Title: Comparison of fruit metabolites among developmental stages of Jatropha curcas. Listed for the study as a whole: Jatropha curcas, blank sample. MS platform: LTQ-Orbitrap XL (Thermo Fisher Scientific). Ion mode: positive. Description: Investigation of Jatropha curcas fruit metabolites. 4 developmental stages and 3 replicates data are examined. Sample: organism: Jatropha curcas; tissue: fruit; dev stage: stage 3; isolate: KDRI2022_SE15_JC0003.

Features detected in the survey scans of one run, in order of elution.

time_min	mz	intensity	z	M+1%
7.09	275.070	8.1e4	-	-
7.09	145.061	7.7e4	-	-
7.09	187.108	7.7e4	-	-
7.09	158.081	7.5e4	-	-
7.09	299.134	6.6e4	-	-
7.09	191.055	6.6e4	-	-
7.09	172.097	6.5e4	-	-
7.09	513.122	6.4e4	-	-
7.09	334.124	5.9e4	-	-
7.09	167.091	5.4e4	-	-
7.09	107.070	5.3e4	-	-
7.09	667.230	5.1e4	-	-
7.09	485.127	4.4e4	-	-
7.12	219.134	3.5e5	-	-
7.12	300.129	3.0e5	-	-
7.12	203.103	2.0e5	-	-
7.12	204.123	1.9e5	-	-
7.12	135.029	1.9e5	-	-
7.12	356.119	1.8e5	-	-
7.12	220.118	1.7e5	-	-
7.12	337.113	1.7e5	-	-
7.12	173.092	1.7e5	-	-
7.12	233.113	1.7e5	-	-
7.12	629.174	1.6e5	-	-
7.12	205.071	1.5e5	-	-
7.12	475.136	1.5e5	-	-
7.12	175.060	1.3e5	-	-
7.12	346.125	1.3e5	-	-
7.12	467.061	1.3e5	-	-
7.12	157.050	1.2e5	-	-
7.12	219.098	1.2e5	-	-
7.12	161.045	1.1e5	-	-
7.12	239.113	9.2e4	-	-
7.12	128.071	8.4e4	-	-
7.12	171.065	8.4e4	-	-
7.12	165.076	7.2e4	-	-
7.12	175.024	7.1e4	-	-
7.12	193.034	6.8e4	-	-
7.12	520.152	6.6e4	-	-
7.12	232.129	5.7e4	-	-
7.12	423.035	5.1e4	-	-
7.12	406.146	4.3e4	-	-
7.12	221.066	4.2e4	-	-
7.12	199.247	4.1e4	-	-
7.12	250.016	3.7e4	-	-
7.15	613.159	3.4e5	-	-
7.15	148.061	2.1e5	-	-
7.15	174.113	1.9e5	-	-
7.15	192.123	1.5e5	-	-
7.15	351.014	1.4e5	-	-
7.15	188.092	1.0e5	-	-
7.15	162.113	9.7e4	-	-
7.15	386.073	4.4e4	-	-
7.15	241.180	4.1e4	-	-
7.18	154.002	3.2e5	-	-
7.18	298.150	1.4e5	-	-
7.18	342.139	1.4e5	-	-
7.18	168.066	1.0e5	-	-
7.18	193.071	8.9e4	-	-
7.18	172.985	8.6e4	-	-
7.18	152.056	7.9e4	-	-
7.18	306.997	7.1e4	-	-
7.18	531.077	4.3e4	-	-
7.21	221.013	1.1e5	-	-
7.21	291.020	1.0e5	-	-
7.21	321.962	8.9e4	-	-
7.21	287.197	8.8e4	-	-
7.21	427.030	6.7e4	-	-
7.21	217.071	6.6e4	-	-
7.21	383.004	6.2e4	-	-
7.21	146.014	5.7e4	-	-
7.21	365.029	5.3e4	-	-
7.21	157.011	4.9e4	-	-
7.21	134.081	3.8e4	-	-
7.24	248.982	3.1e5	-	-
7.24	244.034	1.5e5	-	-
7.24	162.040	9.6e4	-	-
7.24	322.970	7.3e4	-	-
7.24	281.008	4.8e4	-	-
7.24	273.037	4.5e4	-	-
7.24	471.083	4.3e4	-	-
7.27	429.045	1.6e5	-	-
7.27	231.098	1.4e5	-	-
7.27	309.040	7.4e4	-	-
7.27	235.185	5.6e4	-	-
7.27	359.056	5.0e4	-	-
7.30	337.062	6.1e4	-	-
7.30	256.103	5.0e4	-	-
7.33	218.102	2.7e5	-	-
7.33	177.023	2.2e5	-	-
7.33	369.011	1.2e5	-	-
7.33	237.019	9.3e4	-	-
7.33	190.071	5.4e4	-	-
7.33	284.018	5.0e4	-	-
7.33	211.019	4.7e4	-	-
7.37	203.053	3.1e5	-	-
7.37	139.050	2.7e5	-	-
7.37	267.055	1.3e5	2	21
7.37	321.040	1.2e5	-	-
7.37	189.123	9.4e4	-	-
7.37	149.003	6.6e4	-	-
7.37	353.039	5.1e4	-	-
7.37	487.061	3.9e4	-	-
7.40	172.060	1.6e5	-	-
7.40	365.105	5.1e4	-	-
7.40	226.092	4.7e4	-	-
7.40	533.102	4.2e4	-	-
7.43	811.919	4.1e5	1	11
7.43	247.129	1.5e5	-	-
7.43	295.024	1.3e5	-	-
7.43	192.055	5.2e4	-	-
7.47	290.076	1.1e5	-	-
7.47	485.072	7.4e4	-	-
7.47	578.597	6.8e4	-	-
7.47	134.039	4.0e4	-	-
7.50	351.050	7.2e4	-	-
7.50	277.013	4.3e4	-	-
7.50	284.134	3.9e4	-	-
7.54	305.008	7.8e4	-	-
7.54	190.029	3.7e4	-	-
7.57	519.114	1.5e5	-	-
7.57	235.175	6.4e4	-	-
7.57	122.537	4.6e4	-	-
7.57	208.030	4.5e4	-	-
7.61	386.095	6.4e4	-	-
7.64	593.272	1.3e5	-	-
7.64	578.931	7.0e4	-	-
7.67	818.412	2.8e5	-	-
7.67	625.275	1.0e5	1	40
7.67	279.029	5.4e4	-	-
7.71	553.595	5.3e4	-	-
7.74	193.071	5.2e4	-	-
7.77	380.042	3.8e4	-	-
7.81	235.175	4.7e4	-	-
7.81	102.089	4.1e4	-	-
7.84	593.606	9.2e4	-	-
7.84	128.018	7.4e4	-	-
7.84	239.051	5.0e4	-	-
7.88	391.284	3.1e5	-	-
7.88	818.914	2.4e5	-	-
7.88	819.415	1.1e5	-	-
7.88	229.975	1.1e5	-	-
7.88	107.505	9.3e4	-	-
7.88	251.016	8.7e4	-	-
7.88	246.019	7.9e4	-	-
7.88	116.510	4.6e4	-	-
7.88	665.982	4.0e4	-	-
7.88	250.998	3.8e4	-	-
7.91	171.149	4.1e5	-	-
7.91	265.050	1.7e5	-	-
7.91	1119.726	1.3e5	-	-
7.91	340.124	5.2e4	-	-
7.91	176.997	5.1e4	-	-
7.91	223.003	4.7e4	-	-
7.91	178.993	4.2e4	-	-
7.91	120.029	3.8e4	-	-
7.94	177.034	2.8e5	-	-
7.94	169.034	4.8e4	-	-
7.98	1124.681	7.8e4	-	-
7.98	235.186	5.4e4	-	-
7.98	593.941	5.1e4	-	-
8.04	200.044	1.1e5	-	-
8.14	201.993	2.0e5	-	-
8.14	130.526	1.5e5	-	-
8.14	411.700	4.7e4	-	-
8.14	145.047	4.6e4	-	-
8.18	151.039	1.4e5	-	-
8.18	311.092	5.0e4	-	-
8.18	185.117	4.4e4	-	-
8.18	178.977	3.7e4	-	-
8.21	251.034	4.2e5	-	-
8.21	297.040	1.3e5	-	-
8.21	367.081	8.2e4	-	-
8.21	607.265	5.8e4	-	-
8.21	411.951	4.6e4	-	-
8.21	415.448	4.1e4	-	-
8.21	279.047	4.1e4	-	-
8.25	297.058	2.1e5	-	-
8.25	187.024	1.6e5	-	-
8.25	181.011	4.7e4	-	-
8.25	178.036	4.5e4	-	-
8.28	265.092	3.1e5	1	10
8.28	242.990	1.7e5	-	-
8.28	169.013	7.3e4	-	-
8.28	205.034	5.7e4	-	-
8.31	235.186	7.1e4	-	-
8.31	121.120	4.6e4	-	-
8.31	250.092	4.1e4	-	-
8.34	150.058	4.4e5	-	-
8.34	177.034	4.3e5	-	-
8.34	284.266	8.3e4	-	-
8.34	113.023	5.7e4	-	-
8.34	608.954	4.6e4	-	-
8.38	227.016	9.4e4	-	-
8.38	170.081	8.3e4	-	-
8.38	315.071	6.3e4	-	-
8.38	409.055	6.1e4	-	-
8.38	291.029	3.8e4	-	-
8.41	301.016	4.2e4	-	-
8.44	221.024	1.0e5	-	-
